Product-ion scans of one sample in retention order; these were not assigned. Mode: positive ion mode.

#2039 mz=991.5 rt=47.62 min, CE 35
664.5 / 11
728.4 / 19
763.5 / 13
777.4 / 11
805.4 / 16
860.4 / 23
861.4 / 13
876.5 / 18
877.8 / 40
878.6 / 85
892.5 / 17
946.5 / 22
956.5 / 19
962.9 / 23
963.6 / 69
972.6 / 44
973.6 / 99
974.5 / 100

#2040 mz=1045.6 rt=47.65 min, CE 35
590.3 / 6
741.5 / 8
758.4 / 20
827.5 / 5
828.6 / 6
845.6 / 16
931.5 / 10
983.7 / 7
997.6 / 9
1001.0 / 6
1001.6 / 27
1009.8 / 10
1010.7 / 10
1015.6 / 33
1026.4 / 6
1027.0 / 17
1027.6 / 100
1028.6 / 34

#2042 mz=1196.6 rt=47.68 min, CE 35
452.2 / 3
469.2 / 3
580.2 / 2
676.5 / 3
693.4 / 4
710.5 / 100
825.5 / 3
922.4 / 3
1052.7 / 3
1121.7 / 4
1131.5 / 3
1148.7 / 3
1160.6 / 5
1161.6 / 10
1162.5 / 3
1178.0 / 7
1178.7 / 49
1179.6 / 50

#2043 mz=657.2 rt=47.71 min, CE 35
204.1 / 30
253.1 / 7
274.1 / 16
292.1 / 16
366.2 / 99
521.0 / 9
542.9 / 6
562.9 / 14
592.8 / 6
597.4 / 6
601.5 / 11
611.1 / 7
613.0 / 10
620.9 / 11
637.2 / 8
639.0 / 100
640.5 / 11
649.0 / 11

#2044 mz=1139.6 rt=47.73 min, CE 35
710.4 / 100
922.5 / 5
959.2 / 10
1025.7 / 6
1046.7 / 5
1063.8 / 8
1092.6 / 5
1094.5 / 5
1104.6 / 8
1109.5 / 13
1110.8 / 6
1111.8 / 5
1116.7 / 5
1118.4 / 11
1120.6 / 30
1121.6 / 26
1122.6 / 33
1124.5 / 9

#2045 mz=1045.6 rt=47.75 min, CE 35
521.4 / 5
741.5 / 9
758.4 / 12
827.4 / 5
845.6 / 6
930.9 / 5
980.4 / 3
983.7 / 7
992.6 / 3
997.8 / 6
1001.0 / 4
1001.6 / 23
1009.6 / 10
1010.6 / 8
1011.7 / 5
1015.6 / 25
1027.6 / 100
1028.7 / 30

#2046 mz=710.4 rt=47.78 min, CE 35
241.9 / 19
267.1 / 12
295.1 / 10
305.2 / 15
389.3 / 25
452.2 / 57
469.4 / 16
596.0 / 8
597.2 / 8
663.9 / 11
666.5 / 10
674.1 / 15
675.4 / 81
676.4 / 58
690.0 / 9
691.7 / 38
692.4 / 61
693.4 / 100

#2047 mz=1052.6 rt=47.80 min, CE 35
343.2 / 2
452.2 / 3
675.5 / 4
693.6 / 4
710.4 / 100
714.4 / 3
808.7 / 2
825.4 / 7
922.3 / 2
992.7 / 3
1008.5 / 2
1010.7 / 3
1017.0 / 2
1017.8 / 2
1018.7 / 2
1033.4 / 4
1034.4 / 14
1035.6 / 29

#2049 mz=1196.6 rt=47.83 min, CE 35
452.2 / 3
469.2 / 2
597.4 / 3
676.5 / 3
693.4 / 5
710.4 / 100
807.4 / 3
825.4 / 4
857.3 / 3
922.5 / 3
1052.7 / 3
1121.4 / 3
1148.7 / 3
1160.6 / 5
1161.6 / 8
1166.6 / 5
1178.6 / 48
1179.6 / 49

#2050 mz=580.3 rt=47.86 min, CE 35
209.1 / 5
237.1 / 27
334.1 / 5
336.2 / 10
348.2 / 10
352.2 / 9
435.2 / 5
451.2 / 12
463.2 / 33
481.2 / 52
493.4 / 5
509.1 / 6
534.3 / 20
535.3 / 11
552.3 / 100
561.5 / 6
562.3 / 53
563.3 / 7

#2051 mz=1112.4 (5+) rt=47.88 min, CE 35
836.9 / 27
932.5 / 25
951.4 / 25
958.8 / 37
959.6 / 29
1045.6 / 29
1053.4 / 71
1171.2 / 33
1196.5 / 54
1201.6 / 51
1220.9 / 27
1225.1 / 100
1253.1 / 38
1259.0 / 21
1281.6 / 33
1332.2 / 21
1343.7 / 51
1438.1 / 42

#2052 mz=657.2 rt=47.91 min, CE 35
204.1 / 34
253.2 / 8
274.1 / 19
292.0 / 10
366.1 / 100
521.1 / 7
542.8 / 13
562.9 / 18
597.1 / 7
613.1 / 12
618.8 / 6
621.0 / 14
637.0 / 13
638.1 / 20
639.0 / 73
640.0 / 14
647.8 / 6
649.1 / 8

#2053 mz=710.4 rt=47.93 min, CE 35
242.1 / 13
267.2 / 22
295.1 / 17
305.2 / 14
389.2 / 29
452.3 / 78
469.4 / 16
595.9 / 15
658.1 / 13
664.3 / 9
666.3 / 13
674.0 / 13
675.4 / 66
676.4 / 59
690.1 / 10
691.5 / 22
692.4 / 100
693.4 / 93

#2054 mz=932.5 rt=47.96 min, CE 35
521.2 / 11
723.4 / 7
741.5 / 15
758.6 / 14
818.3 / 9
870.4 / 8
872.6 / 8
884.6 / 19
888.4 / 45
895.6 / 10
896.5 / 20
897.3 / 15
902.6 / 47
904.4 / 8
912.8 / 8
913.9 / 44
914.7 / 100
915.6 / 36

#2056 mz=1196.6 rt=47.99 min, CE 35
452.3 / 3
469.3 / 3
597.5 / 3
675.4 / 2
693.4 / 4
710.4 / 100
825.4 / 4
840.3 / 2
922.7 / 3
1052.8 / 2
1121.6 / 5
1131.6 / 5
1160.9 / 5
1161.7 / 7
1166.6 / 5
1178.0 / 5
1178.7 / 46
1179.6 / 48

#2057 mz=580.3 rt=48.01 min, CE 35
237.1 / 24
334.2 / 6
336.2 / 10
348.2 / 10
352.1 / 11
435.2 / 5
451.2 / 12
463.2 / 33
465.3 / 4
481.2 / 52
493.5 / 5
509.3 / 5
534.3 / 20
535.3 / 11
552.3 / 100
561.7 / 12
562.3 / 48
563.3 / 10

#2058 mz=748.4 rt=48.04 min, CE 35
405.3 / 11
463.1 / 7
481.4 / 12
504.4 / 7
532.3 / 7
534.3 / 33
552.3 / 10
562.2 / 11
580.3 / 98
603.3 / 54
619.3 / 8
631.3 / 100
633.4 / 7
649.4 / 53
702.3 / 42
720.5 / 61
729.6 / 12
730.3 / 66

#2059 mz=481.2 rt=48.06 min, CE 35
164.1 / 12
209.1 / 38
237.0 / 100
252.1 / 10
253.2 / 3
343.1 / 4
344.1 / 12
347.4 / 3
348.2 / 32
366.1 / 9
382.1 / 4
435.2 / 4
436.3 / 4
445.0 / 4
453.3 / 5
462.3 / 10
463.1 / 39
464.2 / 4

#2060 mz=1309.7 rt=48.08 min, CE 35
582.3 / 3
597.4 / 3
710.4 / 100
808.5 / 4
825.6 / 5
922.5 / 4
1121.7 / 6
1139.6 / 15
1196.6 / 4
1247.8 / 3
1261.9 / 3
1273.7 / 7
1274.8 / 6
1275.9 / 6
1279.8 / 7
1290.8 / 9
1291.8 / 54
1292.7 / 38

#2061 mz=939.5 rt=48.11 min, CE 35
452.3 / 2
469.2 / 1
618.2 / 2
675.6 / 2
692.3 / 1
693.5 / 2
710.4 / 100
808.6 / 1
824.7 / 2
895.7 / 1
897.8 / 1
902.4 / 8
903.4 / 1
904.3 / 1
905.5 / 3
920.7 / 3
921.6 / 10
922.5 / 31

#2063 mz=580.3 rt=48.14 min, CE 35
209.1 / 5
237.1 / 33
334.1 / 5
336.2 / 13
348.2 / 12
352.1 / 14
435.3 / 5
451.2 / 15
463.2 / 35
481.2 / 58
509.2 / 6
534.2 / 22
535.3 / 14
551.7 / 15
552.3 / 100
561.5 / 12
562.3 / 56
563.4 / 8

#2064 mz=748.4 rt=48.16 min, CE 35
348.1 / 6
405.2 / 11
463.2 / 9
481.4 / 10
504.3 / 6
532.2 / 8
534.3 / 33
552.4 / 10
562.2 / 13
580.3 / 100
603.4 / 52
619.2 / 6
631.3 / 91
633.5 / 6
649.4 / 50
702.3 / 37
720.4 / 58
730.3 / 76

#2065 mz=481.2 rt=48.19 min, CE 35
164.1 / 10
209.1 / 34
237.1 / 100
252.1 / 9
343.1 / 3
344.1 / 12
347.4 / 5
348.2 / 26
364.1 / 3
366.2 / 9
382.1 / 4
386.9 / 3
435.2 / 5
445.2 / 3
453.4 / 8
462.4 / 13
463.2 / 37
464.2 / 5

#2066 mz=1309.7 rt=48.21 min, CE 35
565.4 / 3
582.4 / 4
676.4 / 3
710.5 / 100
825.5 / 6
922.3 / 5
1121.6 / 5
1139.6 / 10
1180.0 / 3
1196.7 / 3
1261.8 / 4
1273.8 / 8
1274.8 / 9
1275.8 / 3
1279.8 / 5
1291.0 / 12
1291.7 / 47
1292.7 / 49

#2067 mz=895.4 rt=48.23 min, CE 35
552.4 / 25
580.3 / 19
651.4 / 12
681.4 / 33
727.4 / 13
750.3 / 45
766.4 / 14
778.4 / 77
780.6 / 23
796.4 / 90
837.4 / 23
849.5 / 17
850.6 / 12
859.2 / 10
867.4 / 87
876.5 / 21
877.5 / 100
878.4 / 15

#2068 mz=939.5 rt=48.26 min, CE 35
343.2 / 1
452.3 / 2
675.6 / 2
693.4 / 2
710.4 / 100
808.5 / 2
824.8 / 1
825.8 / 1
860.1 / 1
877.5 / 1
895.1 / 1
902.1 / 5
902.8 / 6
905.6 / 2
921.1 / 6
921.9 / 6
922.6 / 28
925.4 / 1

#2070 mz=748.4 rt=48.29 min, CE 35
405.2 / 8
463.4 / 8
481.2 / 14
504.3 / 7
532.3 / 9
534.3 / 32
552.4 / 10
562.2 / 13
580.3 / 100
603.3 / 51
606.3 / 7
631.3 / 100
649.3 / 60
702.3 / 39
719.9 / 10
720.5 / 48
729.8 / 22
730.4 / 58

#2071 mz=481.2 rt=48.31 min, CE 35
164.1 / 10
209.1 / 34
235.0 / 3
237.0 / 100
252.1 / 8
253.1 / 3
343.4 / 5
344.2 / 9
348.1 / 32
365.3 / 4
366.3 / 11
382.2 / 4
435.3 / 6
436.4 / 4
453.2 / 7
462.5 / 15
463.2 / 36
464.2 / 6

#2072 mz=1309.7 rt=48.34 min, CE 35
597.4 / 3
676.4 / 4
693.5 / 4
710.4 / 100
807.5 / 4
825.6 / 5
1121.6 / 9
1139.8 / 9
1196.8 / 3
1261.7 / 4
1267.8 / 3
1273.7 / 7
1274.7 / 8
1275.8 / 4
1279.7 / 7
1290.9 / 13
1291.8 / 53
1292.7 / 45

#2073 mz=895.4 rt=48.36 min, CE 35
552.3 / 33
580.2 / 26
651.4 / 16
681.3 / 35
727.4 / 23
750.4 / 56
766.6 / 12
778.3 / 83
780.6 / 22
796.5 / 92
837.3 / 26
849.5 / 23
867.4 / 100
872.9 / 18
873.6 / 13
876.6 / 37
877.5 / 94
878.5 / 13

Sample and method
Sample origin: Homo sapiens
Mass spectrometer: Thermo LTQ XL
This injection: material: sweat; fraction: gel slice 3; treatment: exercise on treadmill; method: gel loaded with 175ug_Peptide; chromatography: Reversed phase; Easy-Spray PepMap 50µm x 150µm, 100Å, 2µm
Project: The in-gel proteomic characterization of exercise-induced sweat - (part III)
